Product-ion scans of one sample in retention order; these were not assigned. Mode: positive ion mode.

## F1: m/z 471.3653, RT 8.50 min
large [10-100%]: 187.038; 471.367. small [0-10%]: 135.117; 363.171; 469.336; 469.368; 469.419.

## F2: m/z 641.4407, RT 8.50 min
large [10-100%]: 641.440. small [0-10%]: 117.091; 175.133; 305.158; 325.201; 337.105; 338.102; 528.804; 638.366; 638.416; 638.526; 638.902; 639.434; 639.516.

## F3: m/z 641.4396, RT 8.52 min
large [10-100%]: 641.439. small [0-10%]: 117.091; 175.131; 305.152; 325.202; 337.104; 638.444; 638.517; 639.432; 639.544.

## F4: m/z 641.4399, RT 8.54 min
large [10-100%]: 641.439. small [0-10%]: 117.091; 175.133; 325.199; 337.106; 505.338; 638.421; 639.439.

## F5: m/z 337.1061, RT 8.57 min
large [10-100%]: 335.318; 337.105. small [0-10%]: 334.308; 335.188.

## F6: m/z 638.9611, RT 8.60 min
large [10-100%]: 81.031; 115.076; 117.091; 175.133; 313.203; 325.199; 337.106; 389.253; 447.295; 505.338; 563.375; 571.399; 621.416; 635.423; 635.742; 636.413; 637.354; 637.415.

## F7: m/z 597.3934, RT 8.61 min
large [10-100%]: 597.395. small [0-10%]: 87.044; 159.098; 175.133; 261.133; 574.395; 574.897; 594.386; 595.400; 595.494.

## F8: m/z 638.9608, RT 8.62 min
large [10-100%]: 117.091; 175.132; 233.179; 305.154; 313.202; 325.201; 337.103; 389.249; 447.294; 505.328; 563.376; 571.398; 621.418; 635.431; 636.401; 636.495; 637.342; 637.415.

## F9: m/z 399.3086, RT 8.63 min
large [10-100%]: 109.102; 399.312. small [0-10%]: 261.111; 397.332.

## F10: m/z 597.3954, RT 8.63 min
large [10-100%]: 597.393. small [0-10%]: 115.076; 261.133; 470.268; 561.371; 574.390; 574.892; 594.365; 594.413; 594.502; 595.351; 595.382; 595.455; 595.851.

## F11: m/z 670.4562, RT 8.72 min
large [10-100%]: 670.458. small [0-10%]: 117.089; 175.130; 313.199; 365.138; 389.254; 447.288; 667.384; 667.458; 667.523; 667.897; 668.393; 668.452; 668.754; 668.945.

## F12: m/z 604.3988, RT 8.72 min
large [10-100%]: 604.399. small [0-10%]: 101.060; 261.108; 333.206; 365.137; 366.142; 601.060; 601.426; 602.379; 602.422; 602.456.

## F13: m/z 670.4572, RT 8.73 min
large [10-100%]: 670.458. small [0-10%]: 117.091; 175.130; 337.102; 365.136; 667.391; 667.443; 667.521; 668.455; 668.519; 668.766; 668.945.

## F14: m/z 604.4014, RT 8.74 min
large [10-100%]: 365.138; 604.401. small [0-10%]: 101.059; 261.107; 333.199; 366.141; 601.059; 601.393; 601.462; 601.546; 601.852; 602.356; 602.407; 602.465.

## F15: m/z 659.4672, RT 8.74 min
large [10-100%]: 117.088; 175.133; 233.175; 305.157; 331.212; 371.236; 389.253; 447.294; 487.315; 505.333; 563.380; 655.921; 656.084; 656.429; 656.539; 657.364; 657.470; 659.471.

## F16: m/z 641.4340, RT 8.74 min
large [10-100%]: 325.202; 337.104; 639.411; 641.435. small [0-10%]: 133.086; 305.155; 326.205; 571.406; 590.873; 604.388; 638.411; 638.456; 638.516; 639.381; 639.458; 639.550; 639.726; 639.895.

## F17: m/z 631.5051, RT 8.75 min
large [10-100%]: 200.130; 246.130; 386.378; 387.385; 500.408; 541.474; 542.484; 629.388; 629.461; 631.504. small [0-10%]: 226.952; 228.122; 400.396; 440.388; 627.919; 628.423; 628.471; 629.930.

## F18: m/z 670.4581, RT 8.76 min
large [10-100%]: 670.459. small [0-10%]: 117.091; 389.254; 447.292; 667.431; 668.390.

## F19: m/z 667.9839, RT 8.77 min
large [10-100%]: 117.091; 175.133; 186.124; 313.203; 371.241; 386.386; 389.250; 447.292; 505.340; 524.506; 563.376; 664.446; 664.599; 664.946; 665.410; 665.472; 665.602; 666.481.

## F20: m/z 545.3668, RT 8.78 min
large [10-100%]: 337.107; 543.421; 545.370. small [0-10%]: 233.078; 542.401; 542.450; 542.502; 543.311; 543.367.

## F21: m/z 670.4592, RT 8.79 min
large [10-100%]: 670.459. small [0-10%]: 117.091; 175.133; 447.291.

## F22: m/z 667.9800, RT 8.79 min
large [10-100%]: 117.091; 157.103; 175.134; 186.126; 233.180; 313.200; 386.383; 389.255; 429.280; 447.294; 505.338; 563.382; 621.419; 664.447; 664.595; 665.486; 665.600.

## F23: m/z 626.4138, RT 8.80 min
large [10-100%]: 541.011; 623.034; 624.036; 626.415. small [0-10%]: 386.379; 559.023; 603.416; 622.029.

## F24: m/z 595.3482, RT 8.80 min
large [10-100%]: 593.331; 595.348. small [0-10%]: 133.087; 167.072; 233.083; 465.220; 537.268; 539.280; 540.286; 541.306; 592.369; 593.253; 593.456; 593.709.

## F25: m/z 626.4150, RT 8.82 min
large [10-100%]: 541.012; 623.034; 624.037; 626.415. small [0-10%]: 603.416; 623.390; 624.728.

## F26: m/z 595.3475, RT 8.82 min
large [10-100%]: 537.272; 593.331; 593.373; 595.349. small [0-10%]: 167.071; 337.109; 465.207; 538.267; 539.280; 540.283; 592.402; 592.477; 592.519; 593.714.

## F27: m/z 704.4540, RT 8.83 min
large [10-100%]: 226.952; 365.136; 670.459; 670.961; 671.465; 671.962; 701.453; 701.519; 702.524. small [0-10%]: 158.963; 366.143; 534.528; 540.454; 670.869; 678.439; 678.940; 702.458; 704.464.

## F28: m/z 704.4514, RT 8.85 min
large [10-100%]: 226.950; 349.183; 365.138; 669.456; 670.461; 670.960; 671.459; 701.518; 702.469; 702.522. small [0-10%]: 267.160; 366.135; 669.951; 672.472; 678.439; 678.955; 681.751; 700.966.

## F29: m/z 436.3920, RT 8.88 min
large [10-100%]: 436.393. small [0-10%]: 301.897.

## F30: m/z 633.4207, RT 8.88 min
large [10-100%]: 631.421; 633.420. small [0-10%]: 90.977; 101.059; 158.963; 226.949; 386.381; 387.375; 390.858; 457.317; 542.477; 608.048; 608.716; 609.047; 630.077; 630.419; 630.921; 631.361.

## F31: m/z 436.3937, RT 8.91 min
large [10-100%]: 436.393. small [0-10%]: 184.887; 419.339.

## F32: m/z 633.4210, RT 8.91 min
large [10-100%]: 631.420; 633.420. small [0-10%]: 101.058; 158.962; 226.949; 322.870; 386.379; 541.467; 608.050; 608.383; 608.722; 630.409; 630.922.

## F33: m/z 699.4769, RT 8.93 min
large [10-100%]: 699.477. small [0-10%]: 117.090; 226.949; 261.111; 311.289; 313.198; 337.105; 349.181; 401.227; 447.290; 459.320; 467.308; 505.336; 696.096; 696.428; 697.101; 697.458; 697.958.

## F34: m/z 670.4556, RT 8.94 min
large [10-100%]: 667.419; 670.454. small [0-10%]: 99.082; 215.018; 226.951; 619.400; 633.430; 652.074; 652.405; 666.743; 667.075; 667.518; 667.945; 668.451.

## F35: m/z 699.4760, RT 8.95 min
large [10-100%]: 699.476. small [0-10%]: 117.091; 175.134; 226.951; 389.247; 447.293; 621.416; 696.452; 697.457; 697.957.

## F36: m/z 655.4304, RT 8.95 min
large [10-100%]: 337.104; 338.107; 652.407; 653.437; 655.432. small [0-10%]: 305.154; 311.290; 339.110; 585.414; 608.384; 632.424; 632.926; 633.437; 652.079; 652.732; 652.935; 653.073; 653.611.

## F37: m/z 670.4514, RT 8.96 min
large [10-100%]: 667.081; 667.437; 670.453. small [0-10%]: 337.110; 365.135; 666.745; 667.877; 667.956; 668.071; 668.455; 668.538; 668.951.

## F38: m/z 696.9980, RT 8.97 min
large [10-100%]: 117.090; 157.102; 175.131; 186.123; 226.950; 311.295; 331.211; 389.248; 447.293; 522.522; 523.529; 563.378; 679.479; 680.585; 693.456; 694.438; 694.535; 695.443.

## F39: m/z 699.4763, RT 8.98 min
large [10-100%]: 699.475. small [0-10%]: 117.089; 175.132; 389.252; 447.291; 505.331; 563.375; 696.442.

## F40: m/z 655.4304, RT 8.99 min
large [10-100%]: 337.103; 338.107; 655.431. small [0-10%]: 305.158; 311.289; 339.108; 619.411; 632.431; 632.932; 633.434; 652.067; 652.336; 652.405; 652.598; 652.738; 652.941; 653.071; 653.431.

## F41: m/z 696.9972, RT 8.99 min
large [10-100%]: 117.090; 157.102; 175.131; 186.123; 215.140; 233.173; 313.198; 389.249; 447.289; 505.330; 522.521; 523.526; 563.371; 621.413; 679.449; 693.452; 694.439; 695.462.

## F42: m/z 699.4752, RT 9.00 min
large [10-100%]: 699.476. small [0-10%]: 117.090; 389.249; 447.290; 505.334; 563.376.

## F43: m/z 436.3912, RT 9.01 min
large [10-100%]: 436.391. small [0-10%]: 184.888; 252.870.

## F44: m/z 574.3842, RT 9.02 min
large [10-100%]: 261.108; 337.104; 571.416; 572.416; 572.500; 574.387. small [0-10%]: 233.074; 338.108; 365.132; 571.495; 572.036.

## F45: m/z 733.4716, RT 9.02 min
large [10-100%]: 699.475; 699.976; 700.477. small [0-10%]: 700.983; 707.460; 730.491; 731.518; 733.473.

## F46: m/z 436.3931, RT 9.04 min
large [10-100%]: 436.392. small [0-10%]: 184.888.

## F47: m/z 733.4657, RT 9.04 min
large [10-100%]: 699.475; 699.975; 700.477; 700.984. small [0-10%]: 184.072; 699.389; 699.902; 701.488; 708.463; 730.479; 731.531.

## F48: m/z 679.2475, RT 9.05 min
large [10-100%]: 337.103; 338.106; 365.134; 366.139; 677.447. small [0-10%]: 117.088; 538.515; 539.520; 642.423; 676.450; 676.948.

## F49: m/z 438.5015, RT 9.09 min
large [10-100%]: 436.392; 438.501.

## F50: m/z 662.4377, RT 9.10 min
large [10-100%]: 599.427; 658.926; 659.427; 659.501; 662.439. small [0-10%]: 101.058; 320.865; 365.139; 500.808; 599.381; 621.411; 659.762; 659.928; 660.086; 660.431; 660.506; 660.934.

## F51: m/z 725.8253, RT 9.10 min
large [10-100%]: 722.464; 722.793; 723.135; 723.395; 723.462; 725.828. small [0-10%]: 195.001; 337.104; 365.136; 447.288; 467.299; 599.427; 600.433; 621.326; 622.331; 722.117; 723.196; 723.801.

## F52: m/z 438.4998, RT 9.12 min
large [10-100%]: 436.391; 438.502.

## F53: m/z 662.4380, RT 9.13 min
large [10-100%]: 599.426; 658.925; 659.427; 659.501; 662.438. small [0-10%]: 101.061; 365.134; 621.406; 659.929; 660.436; 660.503.

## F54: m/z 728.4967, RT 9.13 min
large [10-100%]: 724.966; 725.489; 725.829; 726.165; 726.499; 728.496. small [0-10%]: 117.090; 599.425; 724.462; 725.968; 726.830; 726.960.

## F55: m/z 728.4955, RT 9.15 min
large [10-100%]: 725.494; 725.830; 726.164; 728.494. small [0-10%]: 389.251; 599.425; 724.463; 724.964; 725.968; 726.497; 726.834.

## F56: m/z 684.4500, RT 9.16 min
large [10-100%]: 680.940; 681.441; 684.451. small [0-10%]: 337.105; 365.135; 366.138; 367.142; 661.447; 661.948; 662.076; 679.458; 680.442; 680.593; 681.595; 681.940; 682.440; 682.583; 682.940.

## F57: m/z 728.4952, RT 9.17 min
large [10-100%]: 728.494. small [0-10%]: 117.089; 389.249; 447.289; 505.331; 563.373; 599.423; 679.455; 724.457; 724.965; 725.490; 725.827; 725.971; 726.163; 726.496; 726.835.

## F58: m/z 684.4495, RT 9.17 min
large [10-100%]: 680.938; 681.443; 684.451. small [0-10%]: 87.044; 337.101; 338.109; 365.135; 366.136; 661.446; 661.950; 662.440; 680.436; 681.598; 681.883; 681.938; 682.445; 682.522; 682.596.

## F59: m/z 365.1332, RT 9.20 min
large [10-100%]: 90.975; 158.961; 365.134. small [0-10%]: 226.948; 243.097; 300.886.

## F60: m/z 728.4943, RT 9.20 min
large [10-100%]: 728.494. small [0-10%]: 117.090; 389.245; 447.288; 505.329; 563.372; 621.414; 724.963; 725.492; 725.829; 725.971; 726.164; 726.498; 726.825.

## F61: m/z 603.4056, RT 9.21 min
large [10-100%]: 601.405; 603.405. small [0-10%]: 337.102; 365.135; 600.389; 600.440; 600.711; 600.884; 601.055; 601.464; 601.526; 601.904.

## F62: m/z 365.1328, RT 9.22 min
large [10-100%]: 90.976; 158.963; 226.948; 365.133. small [0-10%]: 184.885; 243.100.

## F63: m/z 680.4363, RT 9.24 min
large [10-100%]: 337.102; 365.134; 366.135; 538.514; 677.455; 678.775; 680.438. small [0-10%]: 338.101; 367.143; 539.520; 661.945; 678.087; 678.437.

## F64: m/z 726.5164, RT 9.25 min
large [10-100%]: 117.090; 157.103; 175.132; 186.124; 233.172; 313.195; 331.207; 337.101; 389.249; 447.289; 505.328; 563.376; 621.408; 679.455; 723.399; 724.463; 724.828; 724.969.

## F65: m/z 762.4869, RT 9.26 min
large [10-100%]: 728.492; 728.994; 729.497; 729.996. small [0-10%]: 184.071; 727.483; 728.411; 759.558.

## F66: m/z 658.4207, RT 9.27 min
large [10-100%]: 655.433; 658.422. small [0-10%]: 89.057; 226.952; 460.815; 601.086; 626.422; 634.743; 655.946; 656.073; 656.402; 656.745.

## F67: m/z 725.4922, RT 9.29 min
large [10-100%]: 723.390; 725.493. small [0-10%]: 99.079; 117.088; 157.102; 175.132; 226.949; 233.170; 337.104; 389.247; 438.286; 447.289; 505.335; 563.370; 621.417; 667.325; 679.458; 723.499.

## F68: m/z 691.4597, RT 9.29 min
large [10-100%]: 688.103; 688.437; 688.779; 689.111; 689.449; 691.458. small [0-10%]: 101.058; 184.892; 226.949; 522.522; 658.418; 658.927; 666.074; 687.939; 689.956.

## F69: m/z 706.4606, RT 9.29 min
large [10-100%]: 158.962; 226.948; 365.134; 702.783; 702.954; 703.117; 703.452; 703.785; 704.765; 706.464. small [0-10%]: 233.077; 524.495; 536.535; 542.504; 703.514; 703.955; 704.105; 704.438.

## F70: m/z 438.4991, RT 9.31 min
large [10-100%]: 436.390; 438.499. small [0-10%]: 186.227; 242.284; 270.308.

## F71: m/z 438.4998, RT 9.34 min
large [10-100%]: 436.388; 438.499. small [0-10%]: 135.116; 270.313.

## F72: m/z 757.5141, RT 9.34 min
large [10-100%]: 757.514. small [0-10%]: 175.131; 184.071; 186.121; 389.247; 447.286; 505.334; 563.371; 679.450; 728.491; 753.980; 754.492; 755.003; 755.507.

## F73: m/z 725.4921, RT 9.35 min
large [10-100%]: 723.391; 725.492. small [0-10%]: 157.104; 438.280; 447.291; 467.302; 496.322; 505.329; 525.344; 525.851; 621.406; 667.325; 679.451; 721.990; 722.124; 722.465; 722.785; 723.481.

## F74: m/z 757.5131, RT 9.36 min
large [10-100%]: 757.513. small [0-10%]: 117.090; 186.122; 389.246; 447.287; 505.325; 563.374; 621.412; 753.990; 754.494.

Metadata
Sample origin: Homo sapiens
MS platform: impact
Preparation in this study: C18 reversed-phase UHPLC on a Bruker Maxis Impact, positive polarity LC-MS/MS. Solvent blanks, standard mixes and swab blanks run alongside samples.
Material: Stool
Method: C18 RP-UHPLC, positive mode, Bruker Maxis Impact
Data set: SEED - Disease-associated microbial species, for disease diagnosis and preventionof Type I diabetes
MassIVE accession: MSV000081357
